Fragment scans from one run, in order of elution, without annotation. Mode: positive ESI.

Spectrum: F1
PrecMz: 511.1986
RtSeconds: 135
peak_mz	rel. int.
104.1083	3
105.1101	1
125.0015	1
184.0726	16
185.0753	4
295.1941	1
455.1349	47
473.1400	1
473.1609	1
493.3450	5
493.3617	2
511.1948	100
END

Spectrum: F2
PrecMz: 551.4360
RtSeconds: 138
peak_mz	rel. int.
119.0860	19
120.0882	10
124.9996	4
133.0646	3
135.0808	2
184.0722	100
185.0760	22
237.1655	5
238.1662	5
279.1204	3
295.1941	58
297.1328	3
309.1365	5
310.1349	5
313.2036	27
414.1909	5
491.1989	4
533.2828	3
533.3787	10
534.2887	82
534.3837	5
549.6617	4
END

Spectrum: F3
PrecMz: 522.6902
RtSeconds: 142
peak_mz	rel. int.
104.1072	21
184.0726	100
339.3000	2
341.3060	7
445.2723	4
504.3477	42
520.7202	5
END

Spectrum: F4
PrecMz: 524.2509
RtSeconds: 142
peak_mz	rel. int.
60.0835	3
71.0752	1
86.0981	7
104.1080	25
125.0002	11
163.0154	2
166.0629	5
181.0260	1
184.0730	70
184.8495	1
184.9618	4
258.1095	11
341.3047	22
447.2855	9
504.7367	1
506.3579	100
522.6930	14
END

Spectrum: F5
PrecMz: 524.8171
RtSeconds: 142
peak_mz	rel. int.
60.0838	3
71.0751	1
86.0982	8
98.9855	1
104.1080	28
125.0002	13
163.0152	1
166.0623	4
184.0728	100
185.0757	2
258.1097	5
341.3046	12
447.2847	5
506.3583	61
507.3612	3
522.6907	6
END

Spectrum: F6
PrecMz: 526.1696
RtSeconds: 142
peak_mz	rel. int.
86.0978	5
104.1078	27
105.1109	9
106.1125	2
125.0002	6
184.0732	100
185.0761	45
186.0775	29
258.1099	2
341.3023	2
342.3055	3
343.3099	5
449.2952	3
506.3607	2
507.3617	6
508.3648	59
END

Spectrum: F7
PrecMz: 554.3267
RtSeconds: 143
peak_mz	rel. int.
104.1073	7
147.0211	4
175.0159	3
184.0722	8
223.0626	5
267.0021	2
321.0282	22
327.2041	7
355.0694	6
371.1044	12
375.8901	6
377.0904	79
433.1519	37
481.1211	6
481.1403	5
496.3369	7
497.3390	5
498.3460	7
503.2377	7
536.3313	3
537.1932	100
546.3410	9
END

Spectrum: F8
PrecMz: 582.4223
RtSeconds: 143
peak_mz	rel. int.
104.1077	3
184.0732	11
506.3578	7
524.3698	100
582.4193	12
END

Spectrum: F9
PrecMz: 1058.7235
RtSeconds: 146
peak_mz	rel. int.
184.0728	1
487.2809	1
506.3588	1
524.3703	9
525.3671	1
538.3860	1
546.3498	4
797.0352	1
1047.7280	32
1048.7360	3
1058.7157	100
END

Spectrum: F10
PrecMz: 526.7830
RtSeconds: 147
peak_mz	rel. int.
86.0977	6
87.1011	2
104.1079	28
105.1109	11
106.1128	3
124.9999	7
166.0630	2
184.0735	100
185.0766	47
186.0775	32
258.1101	2
259.1132	2
341.3049	2
342.3081	3
343.3111	6
449.2921	4
506.3579	2
508.3658	69
524.6919	6
END

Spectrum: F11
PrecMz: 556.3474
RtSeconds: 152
peak_mz	rel. int.
104.1071	10
161.0185	2
184.0766	2
236.9907	2
341.3011	3
349.2375	3
367.3176	7
371.2225	2
373.0971	3
373.3243	2
377.0947	4
433.1506	8
453.2860	3
453.3049	2
487.2706	3
497.3217	39
506.3651	5
526.8138	8
532.3021	2
532.3806	4
539.1893	3
556.3535	100
END

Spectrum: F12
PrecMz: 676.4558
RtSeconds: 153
peak_mz	rel. int.
184.0725	18
185.0822	1
219.1703	1
493.3582	1
616.1735	4
674.2695	1
676.4492	100
END

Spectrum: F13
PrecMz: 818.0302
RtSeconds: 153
peak_mz	rel. int.
104.1077	5
182.1912	2
184.0693	6
459.2113	2
503.2792	3
524.3673	8
535.3455	15
546.3373	3
546.3514	9
547.3432	1
547.3719	5
550.3768	1
572.3892	1
573.3840	2
696.2682	2
758.2379	3
781.5753	4
799.5481	5
800.4913	2
800.5452	2
804.2853	2
818.0332	100
END

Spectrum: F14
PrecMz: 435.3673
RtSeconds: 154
peak_mz	rel. int.
89.0593	16
133.0839	37
177.1156	12
229.0028	5
239.1500	69
255.0200	15
379.0899	12
382.3173	30
435.3716	100
END

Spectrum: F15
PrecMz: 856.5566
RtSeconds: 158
peak_mz	rel. int.
184.0735	11
185.0770	1
581.2374	1
637.2998	3
638.3036	1
639.3144	1
654.3310	1
710.4810	1
735.2687	3
736.2734	16
754.2465	1
754.2843	5
780.5074	1
796.3005	4
802.5465	1
812.5579	1
812.5906	2
820.5449	8
821.5188	1
838.5539	26
853.7804	1
856.5602	100
END

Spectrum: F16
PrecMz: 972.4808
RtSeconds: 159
peak_mz	rel. int.
525.1782	3
581.2401	19
582.2440	1
635.2537	2
637.3013	100
638.3102	8
654.3287	37
655.3323	2
972.4777	19
END

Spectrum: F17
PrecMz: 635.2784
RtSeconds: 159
peak_mz	rel. int.
86.0932	4
184.0700	100
184.0791	43
END

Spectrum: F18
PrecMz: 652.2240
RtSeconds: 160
peak_mz	rel. int.
184.0734	38
185.0745	3
185.0936	1
186.0780	2
579.2301	8
581.2395	8
633.2733	3
635.2854	100
637.2798	2
637.2997	3
643.3160	4
END

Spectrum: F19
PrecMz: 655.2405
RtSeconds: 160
peak_mz	rel. int.
337.0237	4
338.0274	2
393.0856	4
394.0891	3
469.1161	2
470.1191	3
525.1783	9
526.1813	13
581.2405	21
582.2430	35
583.2482	1
636.2606	3
637.3027	26
638.3047	100
639.3648	4
639.5952	1
639.7430	1
639.9600	5
640.3443	2
END

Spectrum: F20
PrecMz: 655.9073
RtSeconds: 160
peak_mz	rel. int.
337.0233	5
338.0271	3
393.0840	4
394.0885	4
469.1144	2
470.1191	3
525.1772	7
526.1816	17
527.1829	5
581.2402	11
582.2435	63
583.2468	22
637.3022	7
638.3052	100
639.3100	56
640.3131	3
654.3243	1
END

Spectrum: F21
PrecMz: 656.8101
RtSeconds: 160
peak_mz	rel. int.
337.0225	2
338.0258	2
339.0287	1
393.0850	2
394.0872	2
395.0897	2
470.1207	1
471.1205	1
525.1743	1
526.1794	5
527.1846	12
581.2364	3
582.2446	12
583.2472	46
584.2466	3
637.3019	8
638.3076	3
639.3090	100
640.3121	9
654.3265	1
656.8090	2
END

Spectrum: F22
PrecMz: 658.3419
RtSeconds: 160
peak_mz	rel. int.
393.0962	1
395.0910	1
396.0882	1
397.0906	1
527.1853	1
528.1835	3
529.1884	5
581.2359	2
582.2452	1
583.2400	5
584.2520	11
585.2540	27
637.2967	2
638.3091	3
639.2941	2
639.3231	2
640.3147	6
641.3141	100
658.3413	21
END

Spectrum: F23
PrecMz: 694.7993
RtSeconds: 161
peak_mz	rel. int.
59.0629	8
147.1151	2
184.0730	4
337.0163	2
393.0935	5
525.1765	9
579.5278	13
581.2426	45
637.3066	100
638.2914	4
654.3461	2
656.2778	26
656.3204	2
656.7809	3
665.2865	15
665.8008	2
676.4258	8
677.4020	7
679.1749	4
686.2870	39
686.7972	3
694.7996	69
END

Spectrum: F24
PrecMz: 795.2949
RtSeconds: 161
peak_mz	rel. int.
581.2347	2
637.3027	13
638.3092	4
654.3279	5
655.3415	2
735.2700	100
753.2799	29
778.3282	1
795.2942	8
END

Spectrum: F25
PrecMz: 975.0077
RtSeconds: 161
peak_mz	rel. int.
337.0229	1
525.1746	3
581.2392	18
582.2410	7
583.2438	6
584.2375	1
635.2797	1
637.3024	100
638.3045	49
639.3102	32
640.3115	19
641.3168	6
654.3295	18
655.3319	10
656.3359	8
657.3386	4
658.3334	2
659.2833	69
660.2851	6
966.4401	4
966.9365	1
971.8171	1
END

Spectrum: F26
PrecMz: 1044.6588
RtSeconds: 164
peak_mz	rel. int.
195.1214	17
390.0991	2
391.2803	4
391.3405	45
407.3568	1
408.3682	92
525.1827	2
581.2392	10
637.3032	100
654.3301	39
659.3035	2
909.9595	1
973.6285	1
974.4210	4
974.9291	36
975.4335	13
975.9316	8
976.4237	3
983.9448	2
984.5233	38
1014.4507	8
1014.9513	1
END

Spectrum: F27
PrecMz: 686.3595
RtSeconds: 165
peak_mz	rel. int.
181.0244	1
313.1194	2
369.1824	5
525.1819	1
557.2055	5
581.2407	2
613.2666	16
637.3088	1
669.3297	100
686.3539	17
END

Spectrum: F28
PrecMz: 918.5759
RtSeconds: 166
peak_mz	rel. int.
184.0692	1
282.2775	3
337.0246	1
469.1201	1
525.1809	3
531.2731	2
581.2402	25
637.3029	100
882.5721	2
900.5677	1
915.6713	1
918.5727	93
END

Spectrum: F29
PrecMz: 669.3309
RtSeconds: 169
peak_mz	rel. int.
181.0247	1
184.0748	1
283.1061	1
313.1188	2
347.3087	1
369.1809	6
531.2689	1
557.2054	5
582.2397	1
596.2634	1
608.3516	1
609.3641	3
613.2676	16
638.3091	2
651.4059	1
652.3258	1
669.3322	100
END

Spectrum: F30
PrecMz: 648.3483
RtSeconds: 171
peak_mz	rel. int.
118.0863	34
119.0824	10
184.0714	100
369.3533	31
526.2507	5
528.2697	5
531.2689	35
577.3712	7
588.2867	20
END

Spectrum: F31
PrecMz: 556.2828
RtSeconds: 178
peak_mz	rel. int.
107.0495	3
131.0854	2
159.0802	20
175.0149	5
231.0782	5
253.1216	3
357.0667	2
371.1044	1
373.0991	3
483.1908	11
539.2551	100
556.2798	8
END

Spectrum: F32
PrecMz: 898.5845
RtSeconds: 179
peak_mz	rel. int.
184.0730	9
368.2350	1
531.2675	1
553.2509	1
554.2475	1
688.4469	1
836.5829	1
839.5027	1
840.5517	1
844.5326	3
844.5667	1
862.5526	10
880.5640	25
895.6693	2
898.5783	100
END

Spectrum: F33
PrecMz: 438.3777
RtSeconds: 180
peak_mz	rel. int.
57.0707	3
89.0584	8
133.0873	23
149.0237	16
166.0995	7
177.1111	6
184.0703	11
195.1241	5
239.1480	89
256.9654	11
274.9785	6
385.2606	18
403.2477	16
421.3489	44
438.3740	100
END

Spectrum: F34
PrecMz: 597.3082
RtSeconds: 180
peak_mz	rel. int.
59.0627	10
269.1352	3
340.2830	2
403.2159	6
455.1367	19
473.1461	1
537.2789	30
537.3448	1
539.3800	2
555.2830	5
555.3055	2
597.3033	100
END

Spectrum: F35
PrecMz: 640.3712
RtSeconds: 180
peak_mz	rel. int.
102.1277	17
367.3305	5
623.4386	4
640.3728	100
END

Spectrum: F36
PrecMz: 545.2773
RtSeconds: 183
peak_mz	rel. int.
144.9452	2
165.0292	5
183.0401	14
228.2766	1
229.0023	31
323.2233	2
337.2392	2
365.2327	1
379.1050	9
425.2551	3
433.7740	1
435.1685	100
485.2786	2
545.2763	43
END

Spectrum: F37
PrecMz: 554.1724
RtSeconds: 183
peak_mz	rel. int.
184.0736	4
207.0334	6
223.0629	29
225.0430	5
267.0004	14
268.9777	3
281.0516	20
285.0093	6
297.0807	8
299.0607	4
355.0678	66
371.1004	100
419.1862	8
420.1848	9
429.0928	2
445.1193	3
519.1392	6
537.1512	8
552.4611	5
554.1679	18
END

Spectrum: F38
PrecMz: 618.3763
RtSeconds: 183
peak_mz	rel. int.
88.0779	5
88.1132	60
119.0861	2
367.3474	2
369.3544	2
385.3399	2
397.1904	1
435.1717	2
531.2686	21
616.0616	1
618.3777	100
END

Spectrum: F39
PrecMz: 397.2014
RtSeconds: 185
peak_mz	rel. int.
55.0565	4
59.0615	3
71.0858	5
107.0862	3
114.1420	12
119.0851	100
133.0687	3
133.1062	3
135.0821	15
149.0230	47
150.0263	19
150.0426	4
184.0705	6
216.9453	21
263.1259	13
274.9669	7
361.3382	6
362.2119	8
379.3537	3
380.1981	9
380.2169	13
397.1987	59
END

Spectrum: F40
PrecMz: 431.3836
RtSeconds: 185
peak_mz	rel. int.
67.0677	17
81.0761	25
173.1336	18
184.0711	28
244.1919	32
322.2962	37
371.1370	53
431.3869	100
END

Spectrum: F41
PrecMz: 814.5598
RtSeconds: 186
peak_mz	rel. int.
184.0728	16
469.3108	1
714.4616	1
778.5375	17
794.0286	1
796.4703	1
796.5407	43
814.5526	100
END

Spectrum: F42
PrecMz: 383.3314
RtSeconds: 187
peak_mz	rel. int.
81.0703	2
98.9750	1
145.1045	1
157.1026	2
225.1650	1
247.2432	1
323.2255	74
324.2285	1
341.2379	31
359.2459	3
365.3190	1
383.3301	100
END

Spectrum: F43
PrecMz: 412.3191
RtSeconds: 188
peak_mz	rel. int.
71.0866	5
89.0608	7
107.0702	11
149.0212	6
169.1925	4
184.0742	3
275.2567	100
334.3054	2
351.3097	10
352.1877	4
352.3110	65
359.3264	5
377.1928	4
377.2711	2
377.3415	14
395.2000	6
395.2210	7
395.2709	5
395.2908	12
395.3591	6
395.3815	3
412.3177	47
END

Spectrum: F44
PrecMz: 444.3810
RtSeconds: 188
peak_mz	rel. int.
59.0624	7
98.9776	1
184.0784	1
309.2146	4
310.2157	14
315.1808	3
323.2257	21
324.2301	100
327.2185	2
328.2247	3
341.2360	14
342.2391	39
343.1919	2
359.2387	2
360.2519	6
383.2396	6
384.2485	31
402.2631	9
427.3512	2
427.3745	1
444.3765	21
END

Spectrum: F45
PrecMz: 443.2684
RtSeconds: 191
peak_mz	rel. int.
309.2089	35
322.1905	1
323.2256	100
325.2037	1
327.2195	15
340.9194	1
341.2358	42
359.2435	2
383.2447	27
401.2600	6
425.2639	2
443.2629	43
END

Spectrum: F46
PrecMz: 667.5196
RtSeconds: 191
peak_mz	rel. int.
309.2089	17
322.1956	1
323.2253	27
327.2206	8
341.2372	12
345.2321	1
353.2310	1
359.2530	1
383.2489	5
401.2469	1
607.4955	30
625.5139	4
665.3527	1
667.5162	100
END

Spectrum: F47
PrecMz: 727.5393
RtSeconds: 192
peak_mz	rel. int.
309.2102	11
323.2251	10
327.2197	5
341.2378	5
383.2486	10
401.2546	1
443.2675	23
461.2796	1
607.4945	18
625.5040	2
667.5179	100
685.5260	5
727.5362	12
END

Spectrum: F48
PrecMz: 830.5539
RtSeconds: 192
peak_mz	rel. int.
184.0732	11
776.5174	1
794.5294	4
812.5358	14
813.3353	1
830.5529	100
END

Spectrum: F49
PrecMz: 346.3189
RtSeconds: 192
peak_mz	rel. int.
57.0741	6
67.0565	2
71.0855	4
75.0269	3
95.0864	5
97.1011	3
124.1177	3
149.1370	2
173.0414	3
252.9967	4
253.2538	8
254.2576	17
265.2132	2
272.2714	3
286.2213	8
293.2076	7
295.6885	3
311.2166	4
328.2936	100
328.9962	11
329.0916	7
329.2203	4
END

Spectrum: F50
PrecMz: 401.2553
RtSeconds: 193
peak_mz	rel. int.
125.1308	5
141.0517	10
157.0962	9
175.1093	5
197.1329	7
199.1489	5
289.0650	54
301.1473	6
323.2270	46
341.2347	29
343.1852	9
365.3125	9
366.3237	7
383.3318	100
401.2519	7
END

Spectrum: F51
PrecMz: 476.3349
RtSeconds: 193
peak_mz	rel. int.
57.0731	2
133.1035	2
135.0791	3
137.0973	23
149.0939	2
167.1069	2
175.1485	2
177.1272	20
193.1565	2
193.1660	2
219.1364	3
259.1646	2
364.1672	4
367.2212	3
367.2363	4
413.3025	32
423.2823	15
423.3003	10
441.3007	100
459.2841	3
459.3140	10
476.3378	46
END

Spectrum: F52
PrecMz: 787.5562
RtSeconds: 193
peak_mz	rel. int.
184.0740	1
309.2100	19
327.2198	8
383.2480	9
401.2588	6
419.2642	1
443.2677	91
461.2788	5
475.2921	2
607.4964	2
635.4952	8
653.5055	8
667.5198	19
719.5536	1
727.5375	37
787.5540	100
END

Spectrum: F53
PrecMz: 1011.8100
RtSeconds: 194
peak_mz	rel. int.
309.2109	4
327.2223	2
383.2458	2
401.2577	2
635.4874	2
653.5047	4
667.5173	100
685.5285	5
727.5352	13
951.7919	4
1011.8096	94
END

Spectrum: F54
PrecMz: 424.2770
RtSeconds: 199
peak_mz	rel. int.
89.0587	9
127.1110	7
133.0844	10
149.0231	13
149.0402	5
151.0977	5
153.0077	4
184.0739	18
237.1499	12
239.1487	40
266.1553	11
323.2268	100
341.2359	46
347.2891	13
364.1900	6
364.2263	9
383.2403	8
389.2675	8
389.2989	12
389.3293	6
407.3377	42
424.2788	35
END

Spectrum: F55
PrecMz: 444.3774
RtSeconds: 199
peak_mz	rel. int.
59.0625	59
158.9947	3
164.0763	2
184.0773	1
185.1137	2
309.2097	4
310.2083	5
315.1653	1
315.1904	1
323.2229	5
323.2430	2
324.2293	23
327.2327	2
328.2230	6
341.2378	6
342.2371	12
384.2581	11
391.3663	3
409.3338	1
409.3580	2
427.3556	3
444.3784	100
END

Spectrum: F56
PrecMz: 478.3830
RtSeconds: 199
peak_mz	rel. int.
88.0778	3
88.1133	74
283.2625	5
361.1562	5
373.2401	7
401.2320	2
425.3466	4
432.1923	6
443.3533	16
460.3883	10
461.2579	2
478.3848	100
END

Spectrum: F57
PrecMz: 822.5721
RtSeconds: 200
peak_mz	rel. int.
184.0725	10
219.1701	1
369.2020	1
383.3278	1
507.1812	1
549.3143	1
563.2715	1
619.3072	2
643.4371	1
650.4430	3
675.3673	1
702.2336	1
704.4757	1
754.5346	1
760.4817	1
772.5439	3
786.5266	1
787.5374	1
804.5438	16
804.5859	4
805.5168	2
822.5656	100
END

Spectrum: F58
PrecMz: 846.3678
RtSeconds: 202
peak_mz	rel. int.
119.0844	4
184.0732	31
263.1302	3
279.1252	10
397.2017	4
551.2261	8
551.2529	3
634.3965	6
646.4068	4
660.4048	3
695.2704	9
719.4294	5
786.4825	4
787.4756	3
787.5065	3
792.5267	2
796.5339	4
810.5417	4
814.5516	4
828.5409	49
829.3450	100
846.3713	60
END

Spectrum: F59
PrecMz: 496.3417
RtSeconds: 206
peak_mz	rel. int.
104.1070	24
111.1134	8
133.0858	20
167.0663	15
177.1165	25
184.0721	98
209.0862	9
275.2010	10
277.2922	13
283.1767	100
401.3285	20
419.3409	10
419.3545	12
425.3286	12
443.3412	13
447.1079	19
455.3122	17
461.3753	80
478.3157	20
478.3398	15
479.3647	39
479.3846	18
END

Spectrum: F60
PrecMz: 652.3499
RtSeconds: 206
peak_mz	rel. int.
88.1132	12
271.2043	4
335.1761	11
339.2515	2
383.3212	3
506.3726	6
523.1631	4
592.4260	2
617.4368	8
635.2715	15
635.3095	21
652.3469	100
END

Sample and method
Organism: Rattus norvegicus
Sample: material: plasma; time: 52 weeks of diet; treatment: ad libitum feeding; feeding state: Fed; genotype: high capacity runner; method: reversed phase LC-QTOF
Project: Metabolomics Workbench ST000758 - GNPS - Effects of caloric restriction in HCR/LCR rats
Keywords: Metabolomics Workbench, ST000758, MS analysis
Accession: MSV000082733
